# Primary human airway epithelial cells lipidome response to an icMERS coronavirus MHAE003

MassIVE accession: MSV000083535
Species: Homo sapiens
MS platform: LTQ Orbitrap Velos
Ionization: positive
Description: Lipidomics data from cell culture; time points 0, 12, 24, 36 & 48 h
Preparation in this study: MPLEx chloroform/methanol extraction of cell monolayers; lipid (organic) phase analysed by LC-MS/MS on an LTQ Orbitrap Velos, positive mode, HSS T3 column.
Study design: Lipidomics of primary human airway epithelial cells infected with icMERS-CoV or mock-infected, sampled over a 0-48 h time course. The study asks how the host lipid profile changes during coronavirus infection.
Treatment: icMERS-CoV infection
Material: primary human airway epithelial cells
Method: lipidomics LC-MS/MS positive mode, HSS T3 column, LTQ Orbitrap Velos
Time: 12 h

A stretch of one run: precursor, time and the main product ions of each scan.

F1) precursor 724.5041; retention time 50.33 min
184.0734 100
439.2038 217
455.1981 97
493.2505 88
495.2660 292
511.2612 999
549.3124 76
551.3293 91
567.3237 713
623.3855 201

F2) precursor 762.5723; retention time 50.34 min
184.2253 999
576.7623 121
577.7648 512
606.8682 93
621.7820 209
675.7869 66
704.8041 338
743.9916 72
744.9381 466
745.8928 75

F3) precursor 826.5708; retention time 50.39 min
184.1707 532
560.5834 115
643.7985 156
714.8813 59
766.8328 80
767.7599 685
768.7263 200
792.8198 303
808.8234 999
809.6962 61

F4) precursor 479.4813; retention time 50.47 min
137.1833 179
151.1997 431
417.6601 72
419.6645 101
423.4337 609
424.3686 67
435.6802 107
443.6544 340
460.6942 236
461.6587 999

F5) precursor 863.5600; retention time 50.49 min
520.8172 87
521.7761 163
539.7596 85
603.8713 108
731.8474 119
732.8091 270
845.9430 999

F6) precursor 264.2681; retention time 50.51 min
71.1008 395
139.1792 285
166.2012 539
177.8896 790
193.2414 518
194.1671 379
206.8293 754
228.2858 999
229.2437 242
247.2301 804

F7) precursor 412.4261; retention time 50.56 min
282.3162 140
300.3263 999
338.3530 47
338.3763 60
351.3631 40
370.4057 56
382.4040 56
383.4072 85
384.4118 46
394.4050 237

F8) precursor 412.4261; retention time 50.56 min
142.0874 238
285.1125 144
339.1639 171
354.6678 477
357.3676 130
364.8093 200
369.6579 136
381.4267 397
393.6638 999
396.3969 268

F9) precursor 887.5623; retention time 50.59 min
184.0735 999
283.0196 187
379.6545 65
542.7970 70
553.4857 68
627.5335 575
681.3178 77
797.7872 71
799.0710 69
859.3681 84

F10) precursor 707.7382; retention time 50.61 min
184.0735 718
185.0771 207
186.0780 136
354.3731 999

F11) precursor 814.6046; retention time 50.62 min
184.0866 523
627.7863 140
628.7007 143
629.7493 999
702.9589 49
756.7850 94
796.8903 248

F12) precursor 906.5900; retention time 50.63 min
341.2267 111
348.3134 132
429.2110 206
601.7225 886
720.6482 220
848.7594 167
870.6332 93
872.9543 134
888.9316 999
889.9329 350

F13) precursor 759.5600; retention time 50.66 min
184.0735 999
185.0772 320
186.0779 223

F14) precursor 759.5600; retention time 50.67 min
184.1116 999
185.0929 367
186.1126 206

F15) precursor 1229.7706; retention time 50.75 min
718.9271 273
730.7101 247
739.7689 324
950.0217 300
979.0497 364
1015.3035 290
1068.0695 246
1100.1210 304
1212.2166 999
1213.2214 627

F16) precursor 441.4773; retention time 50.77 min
203.2427 520
225.2680 215
270.2719 210
326.8203 333
354.6579 374
366.6840 369
367.6961 999
409.6703 284
411.6512 572
422.8519 467

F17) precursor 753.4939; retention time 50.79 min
184.2090 999
185.2065 77
569.7605 110
570.7672 62
693.7340 415
694.7084 390

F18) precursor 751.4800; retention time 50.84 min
390.4435 120
391.4395 67
647.6353 205
705.6687 999
732.7922 47
733.7686 62

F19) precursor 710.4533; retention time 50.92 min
142.9825 48
164.0089 92
166.0348 50
184.0732 519
185.0770 55
299.3157 46
505.9582 46
569.4507 151
644.3091 44
647.4224 999

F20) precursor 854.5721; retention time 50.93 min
575.8082 319
585.7952 317
588.6490 169
669.7914 150
695.8276 180
794.7118 289
796.8141 128
821.0608 288
836.8873 999
837.9402 292

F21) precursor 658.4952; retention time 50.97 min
294.2240 411
320.3855 218
546.5505 205
571.4380 292
600.7433 206
626.6675 999
627.7185 513
639.7756 596
640.7571 916
641.7042 395

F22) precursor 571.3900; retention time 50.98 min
440.6818 49
459.4659 50
512.6938 48
514.6189 87
515.5212 999
516.2136 44
535.7795 68
552.7220 613
553.6539 984
554.6138 111

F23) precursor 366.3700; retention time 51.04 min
156.1413 692
170.1997 880
212.9982 351
241.1992 596
255.0968 385
269.2291 416
297.3637 637
311.1729 386
348.4328 999
349.3895 311

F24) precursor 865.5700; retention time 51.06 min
605.8441 373
726.9435 303
752.8553 492
753.9200 443
771.9976 209
806.0026 179
807.9257 350
833.8406 999
847.9608 809
848.9045 227

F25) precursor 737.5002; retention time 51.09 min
184.0734 999
185.0776 120
549.3036 46
605.3748 81
639.4407 117
661.4424 55

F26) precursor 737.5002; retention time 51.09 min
184.1598 573
551.9073 86
552.7483 460
596.7640 80
639.7621 225
647.6993 105
679.6400 999
691.4580 94
718.8578 126
719.8074 197

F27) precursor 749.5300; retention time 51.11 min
184.0733 999
185.0762 126
493.2519 85
549.3147 206
605.3772 110
749.5262 71

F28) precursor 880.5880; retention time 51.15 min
279.2349 332
572.7511 347
574.6725 348
598.6262 327
603.8314 999
606.8663 293
706.9875 461
848.2406 532
855.7667 986
863.0321 668

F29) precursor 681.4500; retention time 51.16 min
439.1949 84
493.2520 84
494.2532 381
495.2568 529
496.2698 87
497.2707 117
550.3162 440
551.3192 999
606.3789 92
607.3822 453

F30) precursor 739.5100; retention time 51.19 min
155.0104 207
184.0733 999
185.0769 163
211.0371 182
532.3378 74
549.3071 105
578.4994 72
598.4912 99
641.4404 93
739.5208 573

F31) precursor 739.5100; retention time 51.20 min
597.7941 41
598.7441 324
648.6720 67
680.6997 92
681.7368 108
722.4794 999

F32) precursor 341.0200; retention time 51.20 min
91.0577 39
324.9874 563
341.0185 999

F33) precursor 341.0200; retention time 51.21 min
281.3468 42
322.7285 136
323.7436 85
325.1620 999
326.0832 47

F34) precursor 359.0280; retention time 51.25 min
106.9180 498
125.8579 456
168.1941 468
184.0701 661
186.9226 481
235.7885 571
341.0029 999
355.3147 539

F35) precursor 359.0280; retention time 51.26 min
121.1292 156
206.2548 111
245.1906 85
275.2924 159
312.6607 383
323.3652 121
326.3488 203
328.1206 135
341.0071 999
341.7503 778

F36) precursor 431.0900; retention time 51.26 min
341.1684 163
342.1591 167
343.1292 999

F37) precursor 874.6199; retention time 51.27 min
195.1019 541
196.2422 999
581.7728 125
605.7673 151
679.7500 160
680.7896 180
689.8324 625
757.7996 284
839.9138 81
856.9287 314

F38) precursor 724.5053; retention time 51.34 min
184.0737 296
185.0774 65
493.2507 41
549.3134 418
551.3298 84
605.3767 999
607.3938 51
623.3892 44
661.4396 958
679.4484 125

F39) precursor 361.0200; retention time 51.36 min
149.1392 206
153.1606 166
165.1129 78
192.1949 125
219.2419 98
285.1770 222
301.1796 108
305.3058 999
341.1231 213
342.2799 262

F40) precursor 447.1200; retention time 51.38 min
149.0450 304
151.0413 107
167.0559 111
225.0461 56
341.0153 60
342.0179 72
343.0159 399
359.0275 173
360.0291 154
361.0263 999

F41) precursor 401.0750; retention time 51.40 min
95.0856 779
109.1013 571
121.1005 559
135.1161 497
149.1321 539
163.1488 490
191.1798 710
311.2937 657
365.3158 492
383.3311 999

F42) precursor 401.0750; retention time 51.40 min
135.1416 127
191.2377 274
289.3250 69
299.3010 71
300.3304 130
325.3515 77
345.4145 178
365.4478 225
383.4344 999
384.3594 75

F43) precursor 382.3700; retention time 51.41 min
221.2747 49
325.3505 999
326.6721 43
327.3380 119
341.2561 82
346.6890 67

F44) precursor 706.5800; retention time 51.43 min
184.0736 999
185.0773 276
186.0780 201

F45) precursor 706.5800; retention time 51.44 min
184.1455 999
185.1535 322
186.1318 175
687.8494 126
688.7982 81

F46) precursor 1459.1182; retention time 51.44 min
703.8408 548
756.7836 851
770.9175 95
939.8762 999
940.6855 47

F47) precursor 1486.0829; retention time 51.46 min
703.8829 67
730.7694 799
744.8828 116
756.7891 999
770.8718 93
782.8755 120
783.9598 45
966.0105 128
966.9941 51
1427.4972 71

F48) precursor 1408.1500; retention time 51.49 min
671.5970 83
685.8300 216
703.7831 789
704.6740 999
705.9271 255
706.7067 199
886.7510 592
887.9730 643
889.1583 526
1100.1996 60

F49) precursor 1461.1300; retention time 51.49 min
703.7574 428
704.7834 460
705.7538 101
730.7183 81
756.7465 563
757.7629 764
758.7592 176
939.8542 654
940.8447 999
941.8220 263

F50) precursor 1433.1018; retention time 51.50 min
703.7542 566
730.7354 792
744.7703 88
913.8418 999

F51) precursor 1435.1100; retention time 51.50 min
703.8051 474
704.7939 570
705.7883 119
730.7585 597
731.7623 693
732.7363 173
745.7762 83
913.8859 671
914.8633 999
915.8612 282

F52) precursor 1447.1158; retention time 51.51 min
703.7755 540
717.7655 41
744.7131 813
758.7715 72
927.8309 999

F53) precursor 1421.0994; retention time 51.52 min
703.7852 631
704.8108 267
718.0538 75
718.7802 834
719.7605 320
732.8286 73
901.8619 999
902.8540 491

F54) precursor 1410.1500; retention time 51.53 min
125.0000 55
184.0734 999
185.0771 207
186.0777 113

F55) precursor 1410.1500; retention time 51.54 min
703.8103 435
704.8003 999
705.8034 996
706.7694 554
707.6993 107
886.9183 163
887.9075 604
888.8949 915
889.8951 573
890.8970 96

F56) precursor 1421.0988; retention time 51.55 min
703.7729 538
717.8849 56
718.8123 692
732.8373 84
901.8790 999

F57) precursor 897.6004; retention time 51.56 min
703.8993 999
714.9272 351
756.5385 269
762.4628 399
780.3014 360
781.0537 428
785.9177 471
823.9122 312
838.9113 328
879.7418 617

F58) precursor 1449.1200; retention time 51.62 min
703.7607 464
704.7635 499
705.7850 110
718.8154 81
744.7798 629
745.7856 709
746.7792 229
927.8640 622
928.8832 999
929.8439 265

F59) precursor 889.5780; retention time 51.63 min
581.6159 107
607.5837 224
629.7016 999
704.7947 238
705.7517 343
706.8086 553
757.1890 85
757.8992 89
758.9200 473
871.7788 513

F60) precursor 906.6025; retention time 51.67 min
429.2616 255
626.0629 230
629.9415 335
720.7255 386
721.3821 272
820.1555 256
847.9205 311
888.8765 734
889.7538 999
890.3765 508

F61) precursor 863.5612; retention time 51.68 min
520.7830 104
521.7837 222
539.7212 55
603.8680 300
731.8057 53
732.7777 188
845.9030 999

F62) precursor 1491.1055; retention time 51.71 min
703.8164 911
704.8459 604
760.8272 306
786.8506 724
787.9236 999
788.9025 568
801.7709 221
969.9697 485
971.0499 907
972.0343 820

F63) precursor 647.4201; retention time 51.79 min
479.2357 85
535.2983 614
591.3611 999
647.4240 734

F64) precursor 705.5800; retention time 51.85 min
184.0735 999
185.0772 273
186.0779 114

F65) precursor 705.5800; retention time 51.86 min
184.1702 999
185.1853 340
186.1884 169
686.8044 46
687.8047 152

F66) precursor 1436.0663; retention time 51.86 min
706.7749 971
707.7522 357
720.7615 124
721.7990 49
730.7537 999
731.7692 436
744.7996 142
745.7914 58
889.8740 46
913.8082 60

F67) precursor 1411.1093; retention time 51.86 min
703.8210 65
704.8552 105
706.0057 90
706.7850 999
707.7912 147
708.8066 85
720.7581 150
889.8824 126
890.8904 158
891.8740 134

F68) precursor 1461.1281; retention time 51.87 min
706.7323 887
707.7380 280
720.7308 112
730.7642 53
731.7714 90
732.7443 70
756.7533 999
757.7648 374
770.7805 134
939.8584 73

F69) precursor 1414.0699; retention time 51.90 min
706.7632 934
707.7262 999
708.7401 218
720.7582 129
721.7716 166
889.8279 45
890.8251 66

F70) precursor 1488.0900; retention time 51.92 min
706.7827 825
720.7854 122
730.7782 182
731.7848 230
756.7792 218
757.7939 238
758.8642 80
782.8236 999
796.9164 146
965.9727 75

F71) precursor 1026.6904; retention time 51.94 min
522.7097 203
540.7509 999
702.7278 290
864.8406 379
1009.1899 46

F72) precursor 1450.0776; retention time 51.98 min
706.7428 877
707.7775 311
720.8143 149
721.8646 53
744.7812 999
745.7756 392
758.9002 136
759.8907 51
889.8958 54
927.8955 59

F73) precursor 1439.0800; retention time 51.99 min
706.7727 589
707.7714 936
708.7588 609
721.7625 120
730.7719 498
731.7430 999
732.7444 719
733.7234 135
745.7786 133
746.7721 129

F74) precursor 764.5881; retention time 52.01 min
577.8162 140
578.8607 220
579.7292 803
706.8672 999

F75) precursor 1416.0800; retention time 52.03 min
184.0734 999
185.0771 209
186.0778 108

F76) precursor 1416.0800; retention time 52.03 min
706.8098 387
707.8114 948
708.7869 999
709.7873 484
720.8213 63
721.8219 124
722.8300 154
723.8064 80
891.9031 76
1356.3990 70

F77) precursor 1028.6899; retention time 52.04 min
523.7991 237
524.7206 154
540.7708 592
541.7090 999
542.7102 976
702.8402 163
703.9098 174
704.8424 209
865.8474 273
866.8514 691

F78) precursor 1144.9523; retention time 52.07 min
514.6177 477
707.9797 652
708.6770 620
785.8090 403
971.9596 745
1030.8051 417
1033.2151 781
1069.1193 514
1127.0042 999
1128.4432 555

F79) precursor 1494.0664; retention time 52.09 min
706.7833 999
707.6945 364
709.8075 102
720.8005 117
785.7354 138
786.9183 338
787.7959 199
788.9208 717
802.8419 104
890.8937 103

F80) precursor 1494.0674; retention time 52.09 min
706.8492 999
707.8660 746
708.8828 321
721.8675 124
785.9133 215
786.9701 684
787.8794 730
788.9575 424
802.9492 124
832.2369 150

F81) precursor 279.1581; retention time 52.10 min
149.0900 204
205.0927 999

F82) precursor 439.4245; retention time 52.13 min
98.1229 112
140.1264 117
141.1721 76
185.2014 999
185.8125 119
199.2367 79
366.6691 47

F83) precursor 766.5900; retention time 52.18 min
390.4497 78
579.6748 188
581.7133 138
583.7555 165
625.6960 468
668.8215 104
707.6566 999
708.7319 853
748.7295 247
749.7771 95

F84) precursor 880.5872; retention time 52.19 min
538.7188 206
601.7267 219
607.7640 174
768.1213 174
769.1382 223
820.9515 175
848.8694 194
861.9690 199
863.0214 999
865.8634 221

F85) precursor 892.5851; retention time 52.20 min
255.2510 156
283.3162 176
290.2010 155
583.7395 250
599.7057 323
709.8193 152
712.7941 210
834.9799 234
875.0094 999
875.8483 497

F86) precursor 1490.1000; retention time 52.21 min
706.7381 647
707.7720 697
708.7429 145
720.7705 96
721.7926 109
782.8236 699
783.7917 999
784.7782 224
796.8349 101
797.8279 148

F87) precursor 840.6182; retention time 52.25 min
184.0875 590
309.3807 256
654.7731 95
655.7833 999
707.8717 110
708.8131 171
709.7233 409
728.8689 87
782.8917 170
822.8524 210

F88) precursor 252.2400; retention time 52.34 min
113.1246 104
153.1420 999
153.8071 132
166.2177 49
179.8116 230
234.2278 56

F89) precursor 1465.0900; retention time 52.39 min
125.0000 101
184.0735 999
185.0772 129
186.0778 41

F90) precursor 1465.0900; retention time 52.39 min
706.8024 564
707.7535 877
708.7324 560
732.7820 947
733.7780 362
746.7944 137
756.7761 524
757.7773 999
758.7635 763
771.7831 143

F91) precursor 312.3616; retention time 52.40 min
95.0856 5
312.3627 999

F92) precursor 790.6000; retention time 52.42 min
184.1926 59
603.7501 138
604.8447 205
605.7984 999
732.8010 92
772.8647 81

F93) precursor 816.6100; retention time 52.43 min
184.1912 999
629.8342 67
630.8372 102
631.8304 679
731.7485 124
758.8629 60
798.8577 130

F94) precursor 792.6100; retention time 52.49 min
184.1349 254
522.5571 118
604.8046 130
605.7599 595
606.7096 295
607.7405 999
707.8678 217
733.8470 263
734.7659 91
774.8218 907

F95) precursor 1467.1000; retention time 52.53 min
732.8353 612
733.8182 999
734.7933 703
735.7964 107
746.8397 86
747.8339 142
748.8160 94
916.8989 60
917.9103 58
1407.3948 52

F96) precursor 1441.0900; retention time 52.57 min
706.7832 450
707.7795 834
708.7679 553
721.8083 120
732.8246 483
733.8110 999
734.7966 725
735.8347 150
747.7839 123
748.8616 109

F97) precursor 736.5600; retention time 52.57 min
184.0734 999
185.0770 439
186.0777 469
187.0811 106

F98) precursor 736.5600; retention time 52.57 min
184.1695 999
185.1496 423
186.1880 499
187.2416 135
595.7291 179
624.7929 41
693.7610 72

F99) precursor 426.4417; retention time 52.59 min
145.8626 58
146.8344 52
296.3276 101
300.3260 232
327.3806 199
354.3733 77
366.3724 168
396.4185 192
405.3446 52
408.4192 999

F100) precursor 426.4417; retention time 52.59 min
203.1754 126
326.6798 218
352.6515 257
371.3250 170
378.8476 180
380.8884 249
384.7197 207
385.4370 120
396.6617 999
407.8770 447
